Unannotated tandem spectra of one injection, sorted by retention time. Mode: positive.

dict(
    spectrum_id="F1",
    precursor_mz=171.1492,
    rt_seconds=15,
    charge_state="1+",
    msms=[
    (72.0450,85),
    (83.0859,21),
    (89.0714,100),
    (98.0636,4),
    (171.1492,76)
]
)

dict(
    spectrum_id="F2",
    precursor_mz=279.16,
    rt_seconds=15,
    msms=[
    (57.0703,4),
    (65.0673,11),
    (65.0708,13),
    (149.0232,100),
    (219.0568,5)
]
)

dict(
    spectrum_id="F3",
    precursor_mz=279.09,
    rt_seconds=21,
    msms=[
    (57.0705,5),
    (149.0234,100),
    (219.0563,6),
    (279.0932,22)
]
)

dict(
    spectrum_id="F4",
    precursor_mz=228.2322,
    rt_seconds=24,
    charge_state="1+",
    msms=[
    (51.6687,6),
    (62.8641,6),
    (65.2934,13),
    (65.2970,20),
    (77.7866,6),
    (79.8607,6),
    (88.0764,7),
    (96.7735,6),
    (101.8465,6),
    (228.2319,100)
]
)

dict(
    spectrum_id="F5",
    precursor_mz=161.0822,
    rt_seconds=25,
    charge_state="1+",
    msms=[
    (54.0344,14),
    (68.0501,41),
    (93.0452,58),
    (95.0608,18),
    (96.0446,22),
    (119.0607,23),
    (120.0558,85),
    (121.0639,31),
    (134.0711,21),
    (161.0823,100)
]
)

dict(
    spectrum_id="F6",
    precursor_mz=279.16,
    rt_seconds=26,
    msms=[
    (71.0864,4),
    (149.0234,100),
    (150.0267,5)
]
)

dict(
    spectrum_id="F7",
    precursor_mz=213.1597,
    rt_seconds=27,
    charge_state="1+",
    msms=[
    (64.9480,44),
    (67.9917,6),
    (88.0761,100),
    (100.9705,6),
    (103.0642,6),
    (105.8713,7),
    (213.1599,14)
]
)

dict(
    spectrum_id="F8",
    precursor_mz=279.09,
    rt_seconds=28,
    msms=[
    (57.0707,5),
    (71.0860,6),
    (149.0234,100),
    (279.0925,28)
]
)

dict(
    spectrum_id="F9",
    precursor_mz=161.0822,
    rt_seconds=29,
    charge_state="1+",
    msms=[
    (54.0345,14),
    (68.0501,38),
    (93.0451,64),
    (95.0607,21),
    (96.0448,25),
    (119.0604,25),
    (120.0559,89),
    (121.0637,35),
    (134.0716,17),
    (161.0824,100)
]
)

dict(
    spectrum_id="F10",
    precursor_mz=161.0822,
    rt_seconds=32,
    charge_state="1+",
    msms=[
    (54.0346,10),
    (68.0501,31),
    (93.0451,71),
    (95.0607,20),
    (96.0450,28),
    (119.0605,20),
    (120.0557,88),
    (121.0641,22),
    (134.0711,15),
    (161.0825,100)
]
)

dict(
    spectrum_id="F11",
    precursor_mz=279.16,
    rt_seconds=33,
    msms=[
    (57.0707,4),
    (149.0233,100),
    (150.0269,4)
]
)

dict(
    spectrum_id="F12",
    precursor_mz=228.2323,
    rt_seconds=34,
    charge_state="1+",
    msms=[
    (52.9941,5),
    (64.1389,87),
    (77.5738,6),
    (91.8319,6),
    (93.3813,6),
    (96.7738,13),
    (228.2325,100)
]
)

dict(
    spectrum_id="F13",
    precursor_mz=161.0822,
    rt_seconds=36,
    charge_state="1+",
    msms=[
    (68.0500,39),
    (79.0295,7),
    (93.0451,69),
    (95.0607,9),
    (96.0449,18),
    (119.0606,20),
    (120.0558,85),
    (121.0639,26),
    (134.0714,24),
    (161.0825,100)
]
)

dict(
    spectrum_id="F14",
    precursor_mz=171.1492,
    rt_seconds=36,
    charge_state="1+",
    msms=[
    (72.0450,78),
    (83.0861,19),
    (89.0714,100),
    (101.9496,6),
    (171.1490,82)
]
)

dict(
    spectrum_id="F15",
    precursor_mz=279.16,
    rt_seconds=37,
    msms=[
    (57.0705,6),
    (71.0861,6),
    (149.0234,100),
    (219.0568,5)
]
)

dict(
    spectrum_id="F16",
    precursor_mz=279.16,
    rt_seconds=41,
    msms=[
    (57.0705,5),
    (71.0861,6),
    (149.0234,100),
    (150.0260,4)
]
)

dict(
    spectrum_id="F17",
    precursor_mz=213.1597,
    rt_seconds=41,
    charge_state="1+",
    msms=[
    (68.9381,5),
    (88.0761,100),
    (130.0961,6),
    (192.1278,6),
    (213.1601,6)
]
)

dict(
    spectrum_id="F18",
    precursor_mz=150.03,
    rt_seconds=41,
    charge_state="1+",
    msms=[
    (65.0391,11),
    (67.0297,17),
    (93.0703,4),
    (107.0858,4),
    (121.0286,100),
    (121.0396,14),
    (122.0317,5),
    (150.0268,78)
]
)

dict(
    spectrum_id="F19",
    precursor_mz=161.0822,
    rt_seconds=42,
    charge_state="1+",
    msms=[
    (54.0346,15),
    (68.0501,30),
    (93.0451,62),
    (95.0608,24),
    (96.0447,25),
    (119.0606,21),
    (120.0559,85),
    (121.0638,32),
    (134.0714,18),
    (161.0822,100)
]
)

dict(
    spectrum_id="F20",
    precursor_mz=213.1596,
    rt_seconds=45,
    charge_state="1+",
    msms=[
    (88.0762,100),
    (101.0883,7),
    (103.8921,6),
    (201.2018,7),
    (213.1594,12)
]
)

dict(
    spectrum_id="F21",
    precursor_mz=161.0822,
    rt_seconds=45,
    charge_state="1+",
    msms=[
    (64.9458,32),
    (68.0500,34),
    (93.0452,76),
    (95.0606,20),
    (96.0448,17),
    (119.0605,19),
    (120.0558,86),
    (121.0637,23),
    (134.0721,11),
    (161.0824,100)
]
)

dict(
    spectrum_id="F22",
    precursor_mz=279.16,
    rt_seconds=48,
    msms=[
    (57.0706,4),
    (71.0863,6),
    (149.0234,100)
]
)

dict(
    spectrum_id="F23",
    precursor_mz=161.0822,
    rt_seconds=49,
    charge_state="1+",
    msms=[
    (68.0501,37),
    (79.0296,21),
    (93.0452,64),
    (95.0608,19),
    (96.0448,23),
    (119.0606,18),
    (120.0558,81),
    (121.0639,26),
    (134.0713,20),
    (161.0822,100)
]
)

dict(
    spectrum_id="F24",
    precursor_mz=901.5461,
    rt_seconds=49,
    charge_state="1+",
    msms=[
    (499.2101,24),
    (517.2205,25),
    (518.2249,9),
    (529.2206,25),
    (545.2153,100),
    (546.2184,22),
    (555.1993,8),
    (573.2098,28),
    (574.2124,7),
    (605.2363,11)
]
)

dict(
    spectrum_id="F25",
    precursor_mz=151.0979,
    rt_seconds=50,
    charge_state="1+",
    msms=[
    (67.0297,16),
    (68.0501,10),
    (69.0453,18),
    (83.0608,10),
    (109.0765,17),
    (110.0715,52),
    (111.0794,78),
    (124.0870,17),
    (134.0712,11),
    (151.0976,100)
]
)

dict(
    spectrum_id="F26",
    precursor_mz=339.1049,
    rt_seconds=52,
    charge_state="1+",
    msms=[
    (61.0112,6),
    (62.0192,4),
    (134.9558,3),
    (150.9515,6),
    (185.0420,12),
    (206.8886,3),
    (224.8987,4),
    (225.8850,4),
    (266.8911,3),
    (339.1049,100)
]
)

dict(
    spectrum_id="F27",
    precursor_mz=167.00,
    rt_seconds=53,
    msms=[
    (61.0113,31),
    (78.0139,19),
    (79.0218,49),
    (90.9481,15),
    (116.9094,17),
    (134.9198,94),
    (139.0003,20),
    (142.9669,54),
    (152.9303,22),
    (157.0110,100)
]
)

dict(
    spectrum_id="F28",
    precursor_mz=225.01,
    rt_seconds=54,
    msms=[
    (55.9351,10),
    (61.0113,13),
    (62.0192,100),
    (64.0149,9),
    (71.9299,19),
    (90.9481,12),
    (118.9250,10),
    (137.0118,21),
    (146.9961,12),
    (165.0067,68)
]
)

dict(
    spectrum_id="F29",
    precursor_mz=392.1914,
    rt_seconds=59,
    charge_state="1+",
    msms=[
    (57.0706,11),
    (71.0862,14),
    (149.0234,100),
    (150.0268,11),
    (167.0706,8)
]
)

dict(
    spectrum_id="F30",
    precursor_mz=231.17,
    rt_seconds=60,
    msms=[
    (55.0549,5),
    (101.0601,4),
    (114.0916,100),
    (115.0949,4),
    (131.1180,20),
    (213.1596,12),
    (214.1439,6)
]
)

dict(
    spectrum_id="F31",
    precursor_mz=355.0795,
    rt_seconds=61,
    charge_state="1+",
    msms=[
    (98.9757,24),
    (128.9865,16),
    (143.0014,5),
    (161.0109,5),
    (170.9966,9),
    (201.0076,7),
    (211.0284,9),
    (219.0177,100),
    (229.0391,5),
    (237.0278,83)
]
)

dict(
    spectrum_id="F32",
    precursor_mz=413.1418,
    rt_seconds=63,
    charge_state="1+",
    msms=[
    (63.9769,5),
    (63.9807,7),
    (81.0643,1),
    (166.1081,1),
    (185.0415,1),
    (251.0883,1),
    (395.1310,15),
    (396.1379,1),
    (413.1421,100)
]
)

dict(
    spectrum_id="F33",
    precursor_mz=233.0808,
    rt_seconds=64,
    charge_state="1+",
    msms=[
    (159.0804,21),
    (161.0599,17),
    (165.0547,100),
    (169.0645,14),
    (175.0755,18),
    (187.0753,27),
    (203.0702,42),
    (205.0861,32),
    (215.0702,13),
    (233.0807,45)
]
)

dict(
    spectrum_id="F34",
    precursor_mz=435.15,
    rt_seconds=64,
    msms=[
    (85.0289,29),
    (97.0287,14),
    (141.0543,20),
    (153.0546,38),
    (165.0547,94),
    (177.0544,24),
    (183.0652,100),
    (207.0652,22),
    (219.0652,40),
    (237.0756,13)
]
)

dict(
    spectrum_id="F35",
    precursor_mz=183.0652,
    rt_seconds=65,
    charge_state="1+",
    msms=[
    (81.0340,9),
    (83.0497,7),
    (85.0289,31),
    (109.0652,10),
    (123.0443,10),
    (137.0598,100),
    (151.0391,12),
    (155.9747,13),
    (165.0547,89),
    (183.0653,75)
]
)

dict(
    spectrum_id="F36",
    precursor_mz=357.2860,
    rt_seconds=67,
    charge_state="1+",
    msms=[
    (96.0812,15),
    (114.0915,90),
    (131.1179,33),
    (209.1648,23),
    (227.1752,100),
    (244.2017,52),
    (322.2486,11),
    (339.2751,11),
    (340.2589,32),
    (357.2859,44)
]
)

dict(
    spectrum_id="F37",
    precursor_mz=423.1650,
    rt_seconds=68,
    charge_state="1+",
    msms=[
    (69.0341,23),
    (145.1012,28),
    (159.1167,17),
    (171.1167,63),
    (173.0598,18),
    (175.0752,49),
    (187.1116,51),
    (191.1066,84),
    (215.1066,100),
    (233.1170,53)
]
)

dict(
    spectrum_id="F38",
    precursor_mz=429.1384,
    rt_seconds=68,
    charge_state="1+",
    msms=[
    (64.0358,31),
    (112.0134,10),
    (113.0211,12),
    (185.0417,21),
    (192.0392,100),
    (201.0372,11),
    (259.0779,17),
    (398.1180,28),
    (399.1249,12),
    (429.1365,74)
]
)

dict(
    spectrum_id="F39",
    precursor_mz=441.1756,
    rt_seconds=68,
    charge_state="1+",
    msms=[
    (69.0341,14),
    (127.0399,4),
    (145.1011,8),
    (171.1168,42),
    (173.0596,14),
    (175.0755,7),
    (187.1116,23),
    (191.1064,100),
    (215.1064,85),
    (233.1171,36)
]
)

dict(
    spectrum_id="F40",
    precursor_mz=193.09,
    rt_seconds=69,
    msms=[
    (105.0702,5),
    (133.0648,8),
    (150.0676,6),
    (151.0753,8),
    (161.0595,6),
    (162.0675,100),
    (163.0707,6),
    (165.0910,15),
    (178.0625,6)
]
)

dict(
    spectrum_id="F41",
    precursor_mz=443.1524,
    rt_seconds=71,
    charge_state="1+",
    msms=[
    (113.0212,13),
    (185.0422,18),
    (201.0362,7),
    (203.0527,27),
    (206.0549,66),
    (207.0613,8),
    (249.0726,9),
    (259.0791,18),
    (413.1417,7),
    (443.1519,100)
]
)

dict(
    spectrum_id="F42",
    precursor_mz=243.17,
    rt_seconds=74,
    msms=[
    (85.0653,41),
    (113.0600,30),
    (114.0916,100),
    (131.1180,14)
]
)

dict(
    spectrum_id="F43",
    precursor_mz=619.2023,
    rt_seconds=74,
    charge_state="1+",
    msms=[
    (85.0290,12),
    (107.0494,100),
    (123.0443,39),
    (139.0390,44),
    (149.0597,55),
    (163.0391,17),
    (165.0545,13),
    (257.0810,15),
    (269.0805,42),
    (287.0911,23)
]
)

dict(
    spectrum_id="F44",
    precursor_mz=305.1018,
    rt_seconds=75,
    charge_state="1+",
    msms=[
    (107.0495,97),
    (123.0440,29),
    (139.0390,91),
    (151.0391,29),
    (153.0182,39),
    (163.0389,100),
    (193.0500,34),
    (231.0657,29),
    (257.0809,32),
    (269.0799,39)
]
)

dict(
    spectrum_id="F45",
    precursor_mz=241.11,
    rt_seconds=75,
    msms=[
    (84.9602,27),
    (154.0623,7),
    (162.9735,16),
    (164.0832,7),
    (177.0545,7),
    (180.9842,14),
    (181.0858,100),
    (182.0892,8),
    (192.0780,50),
    (195.1015,7)
]
)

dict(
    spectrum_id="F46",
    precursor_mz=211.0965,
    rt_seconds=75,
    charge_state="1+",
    msms=[
    (121.0651,5),
    (136.0519,12),
    (137.0597,29),
    (148.0519,10),
    (151.0753,100),
    (152.0788,7),
    (167.0702,11),
    (179.0702,30),
    (180.0769,6),
    (196.0729,7)
]
)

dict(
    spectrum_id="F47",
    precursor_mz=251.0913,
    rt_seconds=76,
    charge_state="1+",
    msms=[
    (55.0186,16),
    (151.0754,15),
    (174.0676,14),
    (177.0910,22),
    (179.0703,11),
    (191.0703,100),
    (193.0859,12),
    (204.0781,27),
    (205.0857,27),
    (233.0809,44)
]
)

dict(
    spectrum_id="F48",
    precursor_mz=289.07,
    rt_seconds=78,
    msms=[
    (123.0443,100),
    (139.0390,27),
    (151.0390,5),
    (163.0390,38),
    (187.0389,5),
    (205.0496,7),
    (245.0444,15)
]
)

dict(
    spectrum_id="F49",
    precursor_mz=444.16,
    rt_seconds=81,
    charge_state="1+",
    msms=[
    (54.9138,2),
    (175.0389,3),
    (185.0425,3),
    (205.0475,21),
    (242.1441,2),
    (247.0592,4),
    (259.0584,2),
    (281.0997,13),
    (282.1007,2),
    (444.1559,100)
]
)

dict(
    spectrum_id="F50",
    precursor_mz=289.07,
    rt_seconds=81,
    msms=[
    (123.0442,100),
    (139.0390,24),
    (145.0286,4),
    (151.0393,5),
    (163.0389,38),
    (187.0389,4),
    (205.0496,6),
    (245.0444,8)
]
)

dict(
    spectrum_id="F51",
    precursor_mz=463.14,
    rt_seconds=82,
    msms=[
    (169.0490,6),
    (181.0497,6),
    (193.0498,15),
    (205.0472,100),
    (206.0508,6),
    (211.0603,13),
    (235.0601,6),
    (247.0603,6),
    (266.0757,16),
    (283.9800,11)
]
)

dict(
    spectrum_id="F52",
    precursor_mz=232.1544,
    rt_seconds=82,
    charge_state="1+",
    msms=[
    (55.0550,6),
    (96.0813,5),
    (101.0601,5),
    (114.0917,100),
    (115.0949,4),
    (132.1021,18),
    (214.1438,28)
]
)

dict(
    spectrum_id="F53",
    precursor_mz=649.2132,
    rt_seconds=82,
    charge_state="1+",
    msms=[
    (85.0288,9),
    (119.0493,17),
    (123.0442,23),
    (137.0597,100),
    (139.0389,14),
    (147.0440,90),
    (163.0390,25),
    (179.0703,52),
    (193.0496,21),
    (299.0916,18)
]
)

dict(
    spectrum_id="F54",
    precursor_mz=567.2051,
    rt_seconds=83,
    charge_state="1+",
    msms=[
    (205.0472,100),
    (206.0506,5),
    (249.0728,4),
    (266.0759,4),
    (279.0841,12),
    (293.0993,30),
    (307.1150,30),
    (567.2052,10)
]
)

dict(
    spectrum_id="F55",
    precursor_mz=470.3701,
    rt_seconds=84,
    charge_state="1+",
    msms=[
    (96.0812,21),
    (114.0916,100),
    (209.1647,40),
    (227.1753,90),
    (244.2019,50),
    (322.2486,33),
    (340.2589,40),
    (357.2861,52),
    (453.3439,23),
    (470.3699,42)
]
)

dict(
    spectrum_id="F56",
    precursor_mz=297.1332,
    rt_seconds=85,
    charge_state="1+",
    msms=[
    (145.1012,53),
    (159.1168,15),
    (171.1168,32),
    (173.0962,36),
    (175.0754,35),
    (187.1118,90),
    (215.1066,68),
    (233.1171,100),
    (234.1204,11),
    (261.1119,10)
]
)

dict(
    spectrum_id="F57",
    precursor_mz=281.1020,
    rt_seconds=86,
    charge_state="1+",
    msms=[
    (81.0341,100),
    (191.0703,33),
    (192.0780,19),
    (204.0782,38),
    (219.0654,21),
    (220.0730,26),
    (221.0809,65),
    (234.0885,23),
    (235.0964,22),
    (263.0914,29)
]
)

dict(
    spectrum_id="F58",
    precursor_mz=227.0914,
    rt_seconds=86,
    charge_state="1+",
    msms=[
    (137.0598,11),
    (139.0755,24),
    (152.0469,12),
    (166.0625,27),
    (167.0704,100),
    (178.0625,82),
    (181.0859,24),
    (183.0653,9),
    (195.0653,18),
    (209.0809,31)
]
)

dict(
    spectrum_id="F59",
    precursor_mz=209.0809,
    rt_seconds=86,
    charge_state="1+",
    msms=[
    (151.0754,9),
    (163.0388,5),
    (166.0625,35),
    (178.0625,100),
    (179.0339,27),
    (179.0661,9),
    (181.0859,26),
    (194.0574,89),
    (195.0607,8),
    (209.0809,20)
]
)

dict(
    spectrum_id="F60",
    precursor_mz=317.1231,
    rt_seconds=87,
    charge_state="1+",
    msms=[
    (167.0704,30),
    (178.0624,18),
    (181.0856,11),
    (182.0576,40),
    (192.0785,10),
    (194.0574,66),
    (197.0810,100),
    (209.0808,22),
    (235.0960,11),
    (263.0916,12)
]
)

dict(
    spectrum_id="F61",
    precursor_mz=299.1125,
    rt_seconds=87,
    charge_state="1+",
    msms=[
    (182.0576,29),
    (192.0782,100),
    (194.0575,45),
    (197.0810,54),
    (208.0729,34),
    (220.0730,47),
    (223.0963,28),
    (235.0964,47),
    (236.0681,50),
    (251.0915,33)
]
)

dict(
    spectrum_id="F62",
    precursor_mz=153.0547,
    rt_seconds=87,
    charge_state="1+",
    msms=[
    (95.0133,4),
    (110.0366,36),
    (125.0600,100),
    (126.0632,5),
    (139.0391,27),
    (153.0548,40)
]
)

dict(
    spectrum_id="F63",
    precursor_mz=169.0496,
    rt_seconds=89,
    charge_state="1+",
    msms=[
    (81.0340,10),
    (95.0859,7),
    (109.0287,53),
    (123.0807,8),
    (126.0313,19),
    (127.0392,33),
    (141.0547,100),
    (151.0755,11),
    (155.0340,42),
    (169.0496,45)
]
)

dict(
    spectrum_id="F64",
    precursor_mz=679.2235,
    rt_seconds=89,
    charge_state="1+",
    msms=[
    (123.0443,31),
    (149.0597,19),
    (163.0389,64),
    (165.0548,23),
    (167.0703,100),
    (177.0546,87),
    (193.0496,33),
    (197.0808,13),
    (209.0809,41),
    (329.1011,15)
]
)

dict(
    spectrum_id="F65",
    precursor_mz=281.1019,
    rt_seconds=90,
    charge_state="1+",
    msms=[
    (63.9660,25),
    (81.0340,100),
    (191.0702,32),
    (192.0776,22),
    (204.0783,35),
    (220.0730,24),
    (221.0806,72),
    (234.0885,22),
    (235.0964,20),
    (263.0913,32)
]
)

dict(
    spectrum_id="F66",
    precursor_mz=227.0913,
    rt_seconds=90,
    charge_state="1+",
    msms=[
    (114.0916,10),
    (121.0650,39),
    (137.0598,8),
    (149.0598,22),
    (166.0624,9),
    (167.0703,100),
    (177.0547,56),
    (178.0624,31),
    (181.0860,24),
    (209.0810,13)
]
)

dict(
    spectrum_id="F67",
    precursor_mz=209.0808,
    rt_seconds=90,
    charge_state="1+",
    msms=[
    (121.0650,50),
    (131.0492,24),
    (149.0598,51),
    (159.0440,18),
    (177.0547,100),
    (178.0623,45),
    (181.0860,15),
    (194.0574,48),
    (203.9386,22),
    (209.0809,42)
]
)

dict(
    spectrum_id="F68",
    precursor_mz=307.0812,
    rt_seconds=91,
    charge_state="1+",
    msms=[
    (147.0440,57),
    (161.0597,100),
    (173.0598,27),
    (189.0546,79),
    (191.0340,33),
    (199.0755,21),
    (201.0546,73),
    (215.0702,25),
    (229.0498,22),
    (243.0651,21)
]
)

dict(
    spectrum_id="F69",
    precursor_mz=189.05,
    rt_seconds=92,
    msms=[
    (105.0702,12),
    (114.0915,4),
    (133.0649,85),
    (134.0682,5),
    (161.0597,100),
    (162.0631,6),
    (171.0436,10),
    (171.0555,13)
]
)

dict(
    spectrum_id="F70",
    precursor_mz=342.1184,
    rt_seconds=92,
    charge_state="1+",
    msms=[
    (147.0439,29),
    (161.0598,59),
    (189.0544,100),
    (191.0333,31),
    (199.0750,14),
    (201.0546,54),
    (215.0711,12),
    (229.0506,8),
    (243.0645,20),
    (312.9994,17)
]
)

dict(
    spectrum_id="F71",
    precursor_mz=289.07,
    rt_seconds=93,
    msms=[
    (123.0443,100),
    (139.0390,36),
    (151.0391,5),
    (163.0390,39),
    (187.0391,9),
    (205.0497,8),
    (229.0496,5),
    (243.0653,5),
    (245.0439,4),
    (271.0601,5)
]
)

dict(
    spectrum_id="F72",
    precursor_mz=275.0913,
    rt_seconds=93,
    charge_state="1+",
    msms=[
    (157.1012,35),
    (183.0806,17),
    (185.0960,12),
    (201.0911,42),
    (211.0754,100),
    (212.0803,13),
    (229.0860,21),
    (247.0966,21),
    (257.0808,12),
    (275.0912,61)
]
)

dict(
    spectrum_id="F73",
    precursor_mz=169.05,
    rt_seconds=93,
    msms=[
    (81.0340,6),
    (83.0497,5),
    (85.0289,4),
    (109.0287,30),
    (126.0314,18),
    (137.0234,10),
    (141.0547,100),
    (142.0580,5),
    (169.0496,38)
]
)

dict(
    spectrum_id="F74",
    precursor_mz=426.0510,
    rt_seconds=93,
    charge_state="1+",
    msms=[
    (223.9766,42),
    (237.9559,59),
    (241.9869,19),
    (246.9924,100),
    (247.9951,9),
    (265.0028,11),
    (314.9951,25),
    (316.0035,12),
    (343.9975,86),
    (345.0011,13)
]
)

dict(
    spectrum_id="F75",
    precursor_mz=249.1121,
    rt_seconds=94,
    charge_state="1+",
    msms=[
    (129.0701,20),
    (131.0857,32),
    (157.0649,16),
    (159.0805,75),
    (161.0961,23),
    (187.0754,53),
    (189.0910,26),
    (204.0782,32),
    (231.1016,22),
    (249.1121,100)
]
)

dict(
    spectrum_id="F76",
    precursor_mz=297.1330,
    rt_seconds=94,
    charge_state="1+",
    msms=[
    (143.0854,19),
    (159.1168,50),
    (171.1168,57),
    (187.1117,62),
    (205.1223,21),
    (215.1067,100),
    (233.1172,50),
    (261.1121,26),
    (279.1231,17),
    (297.1334,35)
]
)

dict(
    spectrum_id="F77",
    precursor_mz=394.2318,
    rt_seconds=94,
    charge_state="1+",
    msms=[
    (266.1839,31),
    (267.1869,2),
    (377.2030,2),
    (394.2314,100)
]
)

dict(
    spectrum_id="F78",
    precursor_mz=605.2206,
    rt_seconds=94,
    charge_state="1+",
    msms=[
    (64.0878,16),
    (185.0421,8),
    (411.1402,13),
    (412.1450,5),
    (427.1363,36),
    (428.1411,19),
    (442.1601,18),
    (443.1673,100),
    (444.1711,42),
    (605.2203,80)
]
)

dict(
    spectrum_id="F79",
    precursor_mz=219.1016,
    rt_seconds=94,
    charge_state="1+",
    msms=[
    (129.0700,14),
    (131.0856,26),
    (141.0699,15),
    (157.0647,17),
    (159.0804,29),
    (174.0675,45),
    (186.0674,14),
    (189.0910,100),
    (201.0910,41),
    (219.1015,44)
]
)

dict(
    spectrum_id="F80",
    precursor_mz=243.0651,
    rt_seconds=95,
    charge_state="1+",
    msms=[
    (149.0233,88),
    (150.0264,5),
    (212.0679,5),
    (215.0702,100),
    (216.0738,11),
    (243.0651,13)
]
)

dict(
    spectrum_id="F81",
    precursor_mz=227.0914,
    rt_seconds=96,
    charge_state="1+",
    msms=[
    (73.0290,44),
    (114.0915,5),
    (123.0442,9),
    (140.0468,45),
    (149.0597,5),
    (155.0703,35),
    (167.0703,17),
    (181.0495,100),
    (182.0527,9),
    (209.0808,17)
]
)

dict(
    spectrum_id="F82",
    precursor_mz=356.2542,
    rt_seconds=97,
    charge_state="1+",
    msms=[
    (85.0652,13),
    (96.0811,7),
    (113.0599,10),
    (114.0915,100),
    (131.1179,12),
    (190.1224,6),
    (208.1331,21),
    (227.1751,13),
    (244.2018,6)
]
)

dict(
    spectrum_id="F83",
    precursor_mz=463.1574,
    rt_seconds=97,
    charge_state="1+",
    msms=[
    (56.0134,3),
    (65.9001,7),
    (65.9033,4),
    (237.0679,3),
    (328.9940,3),
    (445.2779,59),
    (446.2796,7),
    (463.1582,100)
]
)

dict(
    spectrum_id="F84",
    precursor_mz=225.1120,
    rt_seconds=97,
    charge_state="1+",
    msms=[
    (151.0754,100),
    (162.0675,23),
    (165.0067,17),
    (165.0911,57),
    (167.0702,44),
    (168.0781,29),
    (192.0781,11),
    (193.0859,34),
    (210.0887,15),
    (225.1118,14)
]
)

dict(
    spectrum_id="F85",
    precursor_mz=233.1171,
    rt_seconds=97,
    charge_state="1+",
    msms=[
    (105.0701,15),
    (129.0699,21),
    (131.0856,34),
    (145.1011,65),
    (171.1168,27),
    (173.0959,24),
    (175.0753,100),
    (187.1117,38),
    (215.1065,27),
    (233.1171,41)
]
)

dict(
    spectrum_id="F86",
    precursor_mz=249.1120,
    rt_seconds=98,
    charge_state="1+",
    msms=[
    (129.0701,21),
    (131.0856,38),
    (159.0804,83),
    (161.0961,23),
    (171.0804,18),
    (187.0754,57),
    (189.0910,29),
    (204.0781,38),
    (231.1015,24),
    (249.1120,100)
]
)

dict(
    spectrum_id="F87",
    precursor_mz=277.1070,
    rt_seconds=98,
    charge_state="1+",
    msms=[
    (131.0856,8),
    (144.0934,9),
    (157.1012,23),
    (159.1168,100),
    (160.1202,8),
    (185.0961,40),
    (203.1066,10),
    (213.0910,28),
    (231.1013,26),
    (259.0964,24)
]
)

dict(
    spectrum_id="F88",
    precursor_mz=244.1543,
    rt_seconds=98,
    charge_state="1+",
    msms=[
    (85.0653,74),
    (113.0600,47),
    (114.0916,100),
    (115.0950,4),
    (132.1020,17)
]
)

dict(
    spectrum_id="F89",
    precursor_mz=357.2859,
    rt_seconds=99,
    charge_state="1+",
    msms=[
    (96.0811,15),
    (114.0916,99),
    (131.1180,33),
    (209.1648,24),
    (227.1753,100),
    (244.2019,53),
    (322.2490,14),
    (339.2755,14),
    (340.2590,35),
    (357.2859,44)
]
)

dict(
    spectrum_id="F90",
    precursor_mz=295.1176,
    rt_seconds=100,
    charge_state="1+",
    msms=[
    (95.0496,39),
    (137.0597,46),
    (157.1013,43),
    (165.0911,40),
    (175.1118,81),
    (185.0961,59),
    (187.1118,40),
    (203.1066,88),
    (213.0911,42),
    (231.1016,100)
]
)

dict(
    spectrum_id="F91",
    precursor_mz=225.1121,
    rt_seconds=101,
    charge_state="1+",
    msms=[
    (151.0754,100),
    (162.0676,19),
    (165.0066,16),
    (165.0910,53),
    (167.0702,40),
    (168.0780,27),
    (181.0858,39),
    (193.0860,30),
    (210.0884,14),
    (225.1118,15)
]
)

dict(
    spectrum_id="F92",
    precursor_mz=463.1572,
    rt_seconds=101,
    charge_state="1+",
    msms=[
    (84.0451,2),
    (191.0316,2),
    (192.0401,5),
    (205.0470,38),
    (206.0504,17),
    (236.0654,5),
    (263.0872,2),
    (266.0769,3),
    (447.0334,2),
    (463.1575,100)
]
)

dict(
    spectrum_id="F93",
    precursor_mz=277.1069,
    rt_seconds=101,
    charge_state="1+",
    msms=[
    (69.0342,39),
    (97.0651,48),
    (137.0596,43),
    (153.0546,30),
    (157.1013,54),
    (159.1168,100),
    (185.0959,69),
    (203.1066,40),
    (213.0913,52),
    (231.1017,54)
]
)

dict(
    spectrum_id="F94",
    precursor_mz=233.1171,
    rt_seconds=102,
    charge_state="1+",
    msms=[
    (129.0700,22),
    (131.0856,36),
    (145.1012,70),
    (159.1167,18),
    (171.1166,26),
    (173.0961,31),
    (175.0753,100),
    (187.1118,42),
    (215.1066,32),
    (233.1172,46)
]
)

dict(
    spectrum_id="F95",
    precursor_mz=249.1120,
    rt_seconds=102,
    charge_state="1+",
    msms=[
    (129.0700,24),
    (131.0854,34),
    (159.0804,71),
    (161.0957,25),
    (187.0752,64),
    (188.9250,26),
    (189.0909,30),
    (204.0781,37),
    (231.1013,30),
    (249.1117,100)
]
)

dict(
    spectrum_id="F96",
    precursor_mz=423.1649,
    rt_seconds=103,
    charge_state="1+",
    msms=[
    (69.0341,22),
    (145.1011,60),
    (159.1168,24),
    (171.1167,36),
    (173.0961,40),
    (175.0752,75),
    (187.1115,35),
    (191.1065,20),
    (215.1065,81),
    (233.1170,100)
]
)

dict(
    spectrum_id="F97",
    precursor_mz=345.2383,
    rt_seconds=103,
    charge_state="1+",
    msms=[
    (96.0812,7),
    (114.0915,100),
    (115.0950,4),
    (132.1019,17),
    (137.0598,8),
    (227.1753,9),
    (228.1592,60),
    (229.1625,4),
    (245.1859,14),
    (327.2275,23)
]
)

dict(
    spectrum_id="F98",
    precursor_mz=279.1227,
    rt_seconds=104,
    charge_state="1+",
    msms=[
    (145.1012,37),
    (159.1168,100),
    (171.1167,25),
    (173.0962,36),
    (187.1116,75),
    (197.0960,23),
    (215.1067,55),
    (237.0756,49),
    (261.1118,24),
    (279.1224,22)
]
)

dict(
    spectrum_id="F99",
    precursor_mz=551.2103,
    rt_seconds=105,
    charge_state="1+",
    msms=[
    (189.0522,11),
    (205.0472,100),
    (206.0504,6),
    (249.0730,9),
    (250.0809,25),
    (263.0889,16),
    (293.0994,52),
    (307.1151,49),
    (308.1189,4),
    (551.2098,14)
]
)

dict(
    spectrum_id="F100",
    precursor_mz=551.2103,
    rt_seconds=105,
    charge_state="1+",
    msms=[
    (189.0522,13),
    (205.0472,100),
    (206.0507,19),
    (250.0808,27),
    (263.0890,16),
    (293.0995,47),
    (294.1028,13),
    (307.1151,46),
    (308.1187,14),
    (551.2106,9)
]
)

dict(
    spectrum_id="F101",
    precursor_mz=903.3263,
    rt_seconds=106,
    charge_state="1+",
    msms=[
    (185.0421,33),
    (283.0948,17),
    (301.1044,67),
    (302.1086,4),
    (463.1575,100),
    (464.1612,13)
]
)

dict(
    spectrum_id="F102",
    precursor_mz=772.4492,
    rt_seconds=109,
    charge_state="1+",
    msms=[
    (114.0915,17),
    (227.1751,20),
    (244.2017,20),
    (322.2483,13),
    (340.2589,15),
    (357.2857,35),
    (452.3594,11),
    (453.3432,18),
    (470.3698,100),
    (471.3730,16)
]
)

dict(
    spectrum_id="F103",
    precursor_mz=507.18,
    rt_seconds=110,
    msms=[
    (205.0471,100),
    (206.0543,27),
    (218.0550,4),
    (219.0628,10),
    (249.0721,8),
    (293.0992,54),
    (307.1150,50),
    (308.1182,4),
    (379.2670,20),
    (507.1854,10)
]
)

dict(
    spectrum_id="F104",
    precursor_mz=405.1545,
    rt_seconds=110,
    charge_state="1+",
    msms=[
    (83.0496,27),
    (109.0286,56),
    (111.0442,58),
    (127.0391,100),
    (145.1014,34),
    (171.1166,34),
    (175.0753,32),
    (187.1119,29),
    (215.1066,80),
    (233.1162,30)
]
)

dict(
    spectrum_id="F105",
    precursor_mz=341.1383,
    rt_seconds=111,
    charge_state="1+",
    msms=[
    (137.0597,100),
    (175.0754,17),
    (187.0753,51),
    (189.0910,31),
    (217.0858,28),
    (263.1063,27),
    (271.0964,19),
    (279.1016,29),
    (291.1014,46),
    (296.1038,18)
]
)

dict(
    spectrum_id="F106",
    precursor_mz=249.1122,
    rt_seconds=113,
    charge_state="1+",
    msms=[
    (129.0701,20),
    (131.0857,37),
    (157.0648,20),
    (159.0805,74),
    (161.0961,26),
    (187.0755,57),
    (189.0911,29),
    (204.0782,35),
    (231.1017,22),
    (249.1122,100)
]
)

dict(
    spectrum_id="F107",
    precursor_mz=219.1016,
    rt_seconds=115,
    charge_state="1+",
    msms=[
    (129.0700,15),
    (131.0856,31),
    (141.0698,18),
    (157.0649,18),
    (159.0805,32),
    (169.0646,14),
    (174.0676,45),
    (189.0910,100),
    (201.0910,40),
    (219.1015,43)
]
)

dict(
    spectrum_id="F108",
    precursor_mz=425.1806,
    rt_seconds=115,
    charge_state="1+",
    msms=[
    (93.0703,7),
    (97.0287,6),
    (131.0856,7),
    (171.1168,10),
    (173.1324,19),
    (175.0754,6),
    (189.1273,10),
    (217.1222,100),
    (218.1255,11),
    (281.1382,8)
]
)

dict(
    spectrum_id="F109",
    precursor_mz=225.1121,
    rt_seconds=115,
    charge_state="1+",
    msms=[
    (137.0118,13),
    (151.0753,100),
    (162.0674,20),
    (165.0066,42),
    (165.0910,55),
    (167.0703,43),
    (168.0780,31),
    (193.0858,31),
    (210.0882,15),
    (225.1118,15)
]
)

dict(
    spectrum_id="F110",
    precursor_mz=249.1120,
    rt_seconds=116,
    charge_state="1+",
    msms=[
    (129.0702,22),
    (131.0856,40),
    (159.0804,80),
    (161.0961,24),
    (171.0803,18),
    (187.0753,62),
    (189.0910,30),
    (204.0782,38),
    (231.1020,22),
    (249.1120,100)
]
)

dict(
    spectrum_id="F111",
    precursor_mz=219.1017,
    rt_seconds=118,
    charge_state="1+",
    msms=[
    (129.0700,19),
    (131.0856,39),
    (141.0699,21),
    (157.0648,21),
    (159.0805,45),
    (174.0676,51),
    (187.0752,15),
    (189.0910,100),
    (201.0910,45),
    (219.1015,51)
]
)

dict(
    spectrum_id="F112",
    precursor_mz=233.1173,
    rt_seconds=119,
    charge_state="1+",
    msms=[
    (141.0700,22),
    (145.0648,52),
    (145.1012,29),
    (158.0726,38),
    (169.0644,20),
    (173.0601,17),
    (173.0961,89),
    (192.0781,28),
    (201.0910,96),
    (233.1172,100)
]
)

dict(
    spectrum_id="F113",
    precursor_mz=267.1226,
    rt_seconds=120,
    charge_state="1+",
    msms=[
    (129.0702,11),
    (131.0856,18),
    (159.0805,51),
    (161.0961,16),
    (187.0752,49),
    (189.0909,24),
    (204.0778,20),
    (219.1019,18),
    (231.1019,16),
    (249.1121,100)
]
)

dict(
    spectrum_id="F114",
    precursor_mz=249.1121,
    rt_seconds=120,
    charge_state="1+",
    msms=[
    (129.0701,23),
    (131.0857,34),
    (157.0649,19),
    (159.0806,78),
    (161.0961,22),
    (187.0755,56),
    (189.0911,30),
    (204.0782,36),
    (231.1017,21),
    (249.1122,100)
]
)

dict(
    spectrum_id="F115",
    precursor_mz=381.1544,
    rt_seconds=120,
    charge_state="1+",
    msms=[
    (57.0343,35),
    (73.0291,100),
    (145.0650,22),
    (159.0807,18),
    (173.0960,33),
    (187.0754,21),
    (192.0780,19),
    (201.0912,51),
    (233.1175,38),
    (249.1123,90)
]
)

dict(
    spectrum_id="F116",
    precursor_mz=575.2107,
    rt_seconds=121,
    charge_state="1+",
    msms=[
    (62.9319,2),
    (65.0980,18),
    (97.0527,3),
    (179.0378,3),
    (304.9745,3),
    (397.1244,16),
    (443.1680,7),
    (575.2108,100)
]
)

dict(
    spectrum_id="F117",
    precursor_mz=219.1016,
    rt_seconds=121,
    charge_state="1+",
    msms=[
    (129.0701,19),
    (131.0857,43),
    (141.0699,22),
    (157.0649,27),
    (159.0806,56),
    (174.0677,51),
    (187.0755,22),
    (189.0911,100),
    (201.0911,40),
    (219.1017,49)
]
)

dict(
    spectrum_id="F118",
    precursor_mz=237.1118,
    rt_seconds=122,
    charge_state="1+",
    msms=[
    (129.0704,13),
    (131.0860,48),
    (141.0701,13),
    (144.0574,27),
    (157.0653,12),
    (159.0809,100),
    (175.0758,26),
    (187.0758,98),
    (207.1021,18),
    (219.1021,72)
]
)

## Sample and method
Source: Euphorbiaceae
Instrument: Q-Exactive Plus
Study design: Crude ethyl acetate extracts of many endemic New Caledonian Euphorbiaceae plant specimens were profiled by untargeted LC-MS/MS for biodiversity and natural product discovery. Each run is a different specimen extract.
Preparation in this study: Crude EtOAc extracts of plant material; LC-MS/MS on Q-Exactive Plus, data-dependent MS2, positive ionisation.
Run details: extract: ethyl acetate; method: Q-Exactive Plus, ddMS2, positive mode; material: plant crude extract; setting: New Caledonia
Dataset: New Caledonian Euphorbiaceae part2
Accession: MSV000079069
